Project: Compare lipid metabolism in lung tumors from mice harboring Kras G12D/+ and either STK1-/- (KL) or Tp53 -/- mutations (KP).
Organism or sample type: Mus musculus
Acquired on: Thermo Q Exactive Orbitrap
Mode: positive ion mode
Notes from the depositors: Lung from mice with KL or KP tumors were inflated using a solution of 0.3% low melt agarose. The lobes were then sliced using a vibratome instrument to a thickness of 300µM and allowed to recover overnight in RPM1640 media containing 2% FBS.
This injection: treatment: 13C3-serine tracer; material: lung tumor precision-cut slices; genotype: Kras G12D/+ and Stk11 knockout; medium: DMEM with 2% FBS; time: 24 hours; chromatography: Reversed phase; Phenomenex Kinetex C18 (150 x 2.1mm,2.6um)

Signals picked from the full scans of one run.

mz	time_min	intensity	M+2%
840.708	14.30	1.5e7	-
619.527	14.30	1.1e7	10
841.715	14.31	7.2e7	56
769.702	14.31	2.3e7	-
628.551	14.32	2.0e7	-
753.428	14.33	3.5e7	6
537.524	14.36	1.3e8	7
555.535	14.36	9.5e7	7
572.561	14.36	7.6e7	7
577.517	14.36	2.1e7	-
766.692	14.36	1.7e7	22
770.705	14.36	1.2e7	-
631.566	14.36	8.7e6	9
596.561	14.39	1.4e7	6
844.679	14.40	6.1e7	15
670.577	14.43	1.6e7	-
674.644	14.44	1.2e7	14
817.715	14.45	1.1e8	44
626.636	14.46	6.5e7	7
624.629	14.46	5.1e7	-
625.632	14.46	4.6e7	-
918.695	14.46	2.2e7	-
640.587	14.47	5.0e7	9
605.550	14.48	4.5e7	8
632.634	14.48	1.4e7	-
690.603	14.48	1.1e7	13
852.648	14.50	1.8e7	15
668.655	14.50	1.2e7	15
654.566	14.51	2.8e7	-
603.532	14.51	8.7e6	-
598.577	14.52	3.8e7	9
581.550	14.52	3.0e7	8
563.540	14.52	2.9e7	8
648.593	14.53	3.1e7	11
631.566	14.53	1.3e7	-
650.645	14.56	1.1e8	-
652.651	14.56	9.2e7	8
651.648	14.56	8.4e7	-
829.716	14.56	2.3e7	16
993.765	14.56	1.1e7	24
728.582	14.57	5.5e7	13
894.695	14.57	4.9e7	18
646.577	14.57	1.8e7	-
636.629	14.58	2.1e7	13
618.618	14.58	1.8e7	12
672.593	14.61	4.2e7	11
876.801	14.64	1.5e7	-
870.695	14.68	6.2e7	16
916.739	14.71	8.3e6	-
943.749	14.73	1.0e7	-
940.739	14.73	8.9e6	29
704.582	14.74	2.1e7	12
648.593	14.76	1.2e7	10
903.811	14.77	1.6e7	-
680.582	14.82	6.1e7	11
900.801	14.84	3.1e7	24
895.749	14.84	1.9e7	16
970.768	14.84	8.5e6	10
866.723	14.88	2.1e7	-
730.598	14.91	1.2e7	13
869.733	14.91	2.6e7	-
805.751	14.93	9.9e6	-
674.608	14.93	8.3e6	14
795.718	14.94	1.2e8	-
792.708	14.94	6.8e7	23
801.737	14.94	1.4e7	98
638.644	14.94	7.9e6	-
797.724	14.97	2.5e7	50
966.754	14.98	1.1e7	28
969.764	14.99	1.4e7	-
706.598	15.00	9.1e6	10
843.731	15.03	7.3e7	-
1322.264	15.06	1.4e7	53
650.644	15.07	3.6e8	16
632.634	15.07	2.9e8	16
672.626	15.07	2.5e7	15
1300.282	15.07	1.3e7	57
556.530	15.14	9.6e6	9
676.660	15.16	1.3e7	17
658.649	15.16	8.2e6	-
846.695	15.18	2.1e7	12
830.664	15.18	1.5e7	16
919.749	15.22	3.6e7	20
916.739	15.22	2.3e7	27
879.811	15.22	2.0e7	24
634.650	15.22	2.0e7	-
882.791	15.22	1.9e7	-
877.805	15.22	8.7e6	-
866.723	15.25	8.0e6	-
607.566	15.30	1.4e7	7
642.603	15.30	8.4e6	11
945.764	15.32	3.7e7	19
942.754	15.32	2.2e7	27
781.459	15.35	2.5e7	6
676.660	15.35	1.7e7	13
658.649	15.35	1.1e7	11
872.710	15.37	7.2e7	17
656.582	15.37	3.1e7	10
583.566	15.37	1.3e7	9
884.806	15.37	8.8e6	-
785.739	15.38	1.6e7	15
565.555	15.38	1.5e7	9
904.832	15.38	1.4e7	24
600.592	15.38	1.3e7	10
842.723	15.40	2.7e7	-
654.666	15.46	2.1e8	8
652.660	15.46	1.7e8	-
653.663	15.46	1.5e8	-
756.613	15.50	1.7e7	15
895.749	15.53	6.8e7	19
892.739	15.53	6.2e7	-
682.598	15.58	3.0e7	9
664.660	15.61	8.6e6	16
821.733	15.65	8.5e7	17
818.723	15.65	5.7e7	24
1020.784	15.66	9.9e6	9
928.832	15.68	2.0e7	30
750.712	15.68	8.6e6	-
1019.780	15.69	1.4e7	-
732.614	15.69	1.1e7	14
1016.770	15.69	1.1e7	33
846.736	15.75	1.8e7	-
926.817	15.75	9.1e6	-
708.614	15.80	2.6e7	13
894.749	15.87	1.9e7	-
942.754	15.88	3.2e7	26
946.767	15.89	2.4e7	8
871.749	16.02	1.1e8	18
868.739	16.02	7.5e7	24
744.592	16.09	8.7e6	14
907.843	16.14	1.8e7	28
995.780	16.21	8.3e7	22
918.754	16.21	7.7e7	26
992.770	16.21	5.0e7	31
678.675	16.21	2.4e7	15
660.665	16.21	1.6e7	14
636.665	16.27	2.3e7	11
944.761	16.27	8.2e6	-
945.764	16.28	5.9e7	-
946.767	16.30	3.9e7	-
942.754	16.30	3.1e7	-
847.749	16.31	1.3e8	18
844.739	16.31	1.1e8	22
584.561	16.38	2.6e7	7
908.807	16.38	1.0e7	-
771.717	16.41	3.6e7	20
768.707	16.41	2.0e7	22
684.613	16.48	1.1e7	12
976.735	16.55	8.2e6	23
971.780	16.55	1.0e8	22
968.770	16.56	7.3e7	28
529.498	16.56	8.5e6	-
546.524	16.58	8.3e6	-
881.721	16.61	1.9e7	9
809.491	16.61	9.3e6	7
880.718	16.64	3.1e7	-
863.691	16.64	1.1e7	22
710.629	16.74	1.1e7	12
921.765	16.85	8.5e7	19
918.755	16.85	6.7e7	26
874.767	16.91	4.1e7	-
870.753	16.92	1.0e8	-
794.723	16.99	7.1e7	-
798.736	16.99	5.6e7	-
688.603	16.99	9.7e6	-
801.746	16.99	9.4e6	-
807.767	16.99	8.9e6	63
803.753	17.00	1.1e7	97
797.733	17.02	1.1e8	-
800.743	17.02	8.0e6	-
796.730	17.04	1.5e7	-
868.739	17.07	1.0e8	-
736.645	17.07	1.1e7	-
871.751	17.10	2.1e8	-
873.762	17.10	9.7e7	-
875.770	17.10	1.4e7	93
879.775	17.10	1.3e7	67
876.703	17.10	1.0e7	-
994.785	17.10	9.1e6	32
953.738	17.14	8.2e6	-
947.780	17.17	1.8e8	21
944.770	17.17	1.1e8	28
952.735	17.17	1.2e7	-
949.725	17.18	8.0e6	30
897.764	17.19	1.1e8	-
899.770	17.19	2.1e7	-
898.767	17.22	6.2e7	-
997.795	17.32	1.2e7	-
923.780	17.54	1.8e8	19
920.770	17.54	1.2e8	27
928.735	17.54	1.2e7	-
823.749	17.62	4.5e7	-
847.749	17.65	1.1e8	18
971.780	17.65	8.5e7	25
894.754	17.65	8.2e7	27
844.739	17.65	7.6e7	22
968.770	17.65	5.9e7	30
820.739	17.65	4.4e7	21
824.752	17.65	2.6e7	9
734.570	17.88	8.9e6	11
